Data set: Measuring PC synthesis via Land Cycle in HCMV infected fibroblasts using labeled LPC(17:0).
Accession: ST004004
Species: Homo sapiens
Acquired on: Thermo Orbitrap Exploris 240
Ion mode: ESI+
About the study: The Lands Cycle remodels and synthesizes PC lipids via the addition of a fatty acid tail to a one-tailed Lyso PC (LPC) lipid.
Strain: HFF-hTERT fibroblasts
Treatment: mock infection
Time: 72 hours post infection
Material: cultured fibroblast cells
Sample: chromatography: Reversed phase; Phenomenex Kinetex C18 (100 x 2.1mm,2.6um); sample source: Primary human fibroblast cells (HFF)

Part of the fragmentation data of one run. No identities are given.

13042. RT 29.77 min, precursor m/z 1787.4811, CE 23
1568.6055,999

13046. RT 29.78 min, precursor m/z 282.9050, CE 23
77.0909,230 93.9267,195 147.8932,198
202.0781,999 228.9595,213 247.9924,188

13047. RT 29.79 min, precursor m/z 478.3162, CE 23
63.5632,229 93.7924,168 104.1921,205
149.2804,168 159.7533,173 202.0778,999
203.0812,204 228.9631,261

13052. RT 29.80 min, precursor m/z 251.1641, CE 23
134.9206,228 135.0804,553 143.9211,221
228.9671,286 251.1642,999

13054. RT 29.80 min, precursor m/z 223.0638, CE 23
144.1868,168 164.0407,150 223.0639,999

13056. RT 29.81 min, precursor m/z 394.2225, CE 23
228.9675,999 356.6531,781 356.7350,919

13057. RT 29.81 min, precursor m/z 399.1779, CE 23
97.9467,20 112.1381,19 125.0008,22
127.9515,19 202.0659,43 313.3516,20
399.1777,999

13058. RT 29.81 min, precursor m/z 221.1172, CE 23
50.5652,35 65.1984,35 68.3537,36
69.4579,35 84.2440,42 87.6932,35
90.9768,134 101.3997,34 103.3017,36
146.5450,39 173.4373,42 221.1173,999

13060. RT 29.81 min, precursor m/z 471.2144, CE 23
52.0436,137 98.9851,137 103.0981,153
169.9126,131 471.2149,999

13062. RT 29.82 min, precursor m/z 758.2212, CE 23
149.0451,148 149.1359,64 215.8862,56
221.0846,137 225.0435,99 239.0947,158
246.1669,59 267.9479,59 281.0505,353
295.1034,69 299.0404,58 299.0615,999
341.0167,71 355.0699,531 359.0281,331
415.0360,454 429.0883,722 503.1071,555
758.2195,126

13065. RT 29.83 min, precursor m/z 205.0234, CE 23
52.9897,84 77.0915,111 88.9781,113
182.2041,89 191.8096,85 202.0893,173
205.0231,999

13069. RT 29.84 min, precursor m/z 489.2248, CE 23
52.9613,54 93.9810,54 314.8656,46
347.2345,50 465.0390,49 471.2031,56
472.6974,51 489.2249,999

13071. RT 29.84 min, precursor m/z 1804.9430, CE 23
202.0892,765 228.9656,999 532.3793,397
1114.4358,396 1201.7290,436 1487.7555,446

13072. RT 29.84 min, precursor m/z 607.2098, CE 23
66.8806,804 84.9126,796 121.8410,999
273.8908,819 296.3082,979

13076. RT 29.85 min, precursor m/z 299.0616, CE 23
160.9240,631 225.1275,859 228.9655,999

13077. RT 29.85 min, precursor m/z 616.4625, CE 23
84.9236,617 103.0688,620 160.2054,531
165.0555,561 186.8263,567 188.0910,556
197.1392,563 202.0894,999

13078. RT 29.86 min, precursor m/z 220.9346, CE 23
63.0525,255 90.9767,999 109.0316,253
189.8409,251

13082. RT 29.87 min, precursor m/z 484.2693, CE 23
71.9722,318 75.8830,290 181.0975,273
202.0895,523 228.9674,437 247.8888,279
323.0168,272 460.2406,332 484.2745,999

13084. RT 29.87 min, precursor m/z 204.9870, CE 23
65.9073,122 88.9782,250 202.0894,207
204.9874,999

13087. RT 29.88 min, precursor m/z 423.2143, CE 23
69.0897,55 110.9394,49 169.9361,54
228.9642,135 346.3203,53 413.4718,55
421.4412,63 423.2133,999

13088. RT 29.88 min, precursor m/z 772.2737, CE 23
80.9478,999 197.2306,725 228.9681,706
278.1634,723 278.2268,763 318.6935,745
624.5541,912

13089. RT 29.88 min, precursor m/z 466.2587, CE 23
71.9727,506 77.9273,483 99.0933,414
122.8343,473 146.1348,478 202.0894,999
217.1147,446 228.9637,510 244.1246,465
314.9966,462 446.5455,470

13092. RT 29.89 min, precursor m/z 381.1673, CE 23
51.0482,53 70.8919,58 108.1225,51
187.8976,46 228.8142,51 319.2076,59
351.6520,60 381.1672,999

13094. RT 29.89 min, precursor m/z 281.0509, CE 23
72.0397,311 146.9644,280 228.9656,353
281.0516,999

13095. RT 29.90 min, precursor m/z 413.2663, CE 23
64.0430,121 107.1402,128 128.9654,122
202.0893,279 228.9700,195 237.0322,140
361.8569,128 413.2665,999

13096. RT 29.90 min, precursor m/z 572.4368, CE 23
87.0179,896 133.9569,869 262.0926,999
279.1887,916 295.9306,905 313.7685,824
344.7248,892 557.5065,983

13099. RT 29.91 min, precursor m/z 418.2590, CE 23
169.1681,595 228.9627,999 299.9006,635
345.2710,629 403.1677,597

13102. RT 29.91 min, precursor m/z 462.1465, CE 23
84.0557,405 156.9541,418 202.0659,999
202.0893,901 234.7584,549 309.8441,425
389.2846,498 432.9278,454

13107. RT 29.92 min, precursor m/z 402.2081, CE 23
82.1123,184 116.0974,206 127.1142,254
127.8683,187 143.1590,235 228.9704,999
269.9316,207

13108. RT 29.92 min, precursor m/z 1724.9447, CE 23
202.0893,999 215.8674,546 384.3599,506
752.2306,562 772.8108,555

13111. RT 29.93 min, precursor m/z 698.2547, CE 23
118.1253,493 140.1842,454 228.9628,999
276.8996,518 295.1035,731 369.1219,689
373.0919,545 633.4811,579

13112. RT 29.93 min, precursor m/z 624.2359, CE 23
87.8971,527 97.1076,445 202.0893,999
278.9792,513 347.7699,590

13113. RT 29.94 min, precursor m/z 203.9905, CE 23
101.0153,185 140.8212,198 176.8274,173
203.9904,999

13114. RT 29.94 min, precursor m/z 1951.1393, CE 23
168.7339,471 202.0893,999 217.3222,478
237.0411,605 269.4419,433 281.5386,490
391.2551,485 595.5052,487 618.8256,494
622.5825,573 806.0335,504 1947.7734,558

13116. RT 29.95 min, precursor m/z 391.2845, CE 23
105.9931,798 124.0412,821 228.9601,856
326.7196,999 369.2395,925

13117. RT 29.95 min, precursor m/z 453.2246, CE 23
59.9153,139 131.9832,143 178.0464,136
228.9656,999 428.7791,142 453.2256,635

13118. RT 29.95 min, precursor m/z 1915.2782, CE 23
202.0891,629 203.3006,294 228.9595,999
228.9749,442 416.6956,298 425.3148,322
437.8941,383 454.8683,293 500.4550,345
579.3614,300 842.3897,314 1156.6514,326
1178.6852,312

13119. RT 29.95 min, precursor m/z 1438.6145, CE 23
202.0894,999 228.9685,838 271.9686,421
640.2198,726 700.3823,581 849.1703,483
1109.8905,517

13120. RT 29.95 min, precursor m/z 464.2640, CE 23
88.8770,851 93.9854,999 94.8594,868
95.0413,997 400.1570,881 450.3946,910

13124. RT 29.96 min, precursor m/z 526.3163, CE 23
91.9479,213 202.0893,421 228.9659,999
358.9130,233 412.0189,249

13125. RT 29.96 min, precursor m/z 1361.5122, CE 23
186.8337,479 202.0892,999 283.0593,523
739.4631,545 943.1089,575

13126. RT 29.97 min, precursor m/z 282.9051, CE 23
54.9782,593 93.0231,567 202.0894,999
239.9434,459

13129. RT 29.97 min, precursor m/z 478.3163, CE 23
95.9091,482 98.9270,444 98.9965,501
202.0658,999 356.4259,498

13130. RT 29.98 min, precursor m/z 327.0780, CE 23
52.9293,152 69.0511,177 327.0791,999

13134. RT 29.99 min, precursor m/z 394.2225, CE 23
53.9685,661 88.9781,887 112.8427,758
147.9144,694 196.0460,721 216.0276,716
228.9641,999 338.7259,787

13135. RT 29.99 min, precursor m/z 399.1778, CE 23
70.0398,23 81.9659,22 86.0551,21
202.0658,54 285.2311,24 320.9154,31
399.1777,999

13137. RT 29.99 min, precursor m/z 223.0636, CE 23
66.9162,182 67.9844,194 122.0588,205
143.8290,162 144.0480,172 223.0633,999

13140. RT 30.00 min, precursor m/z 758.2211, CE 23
149.0452,137 167.0553,129 188.0649,48
202.0893,116 206.0499,53 221.0845,121
239.0953,167 281.0503,362 295.1039,128
299.0615,999 341.0194,172 355.0696,296
359.0284,317 369.6925,57 415.0362,383
429.0887,579 479.4063,55 503.1064,351
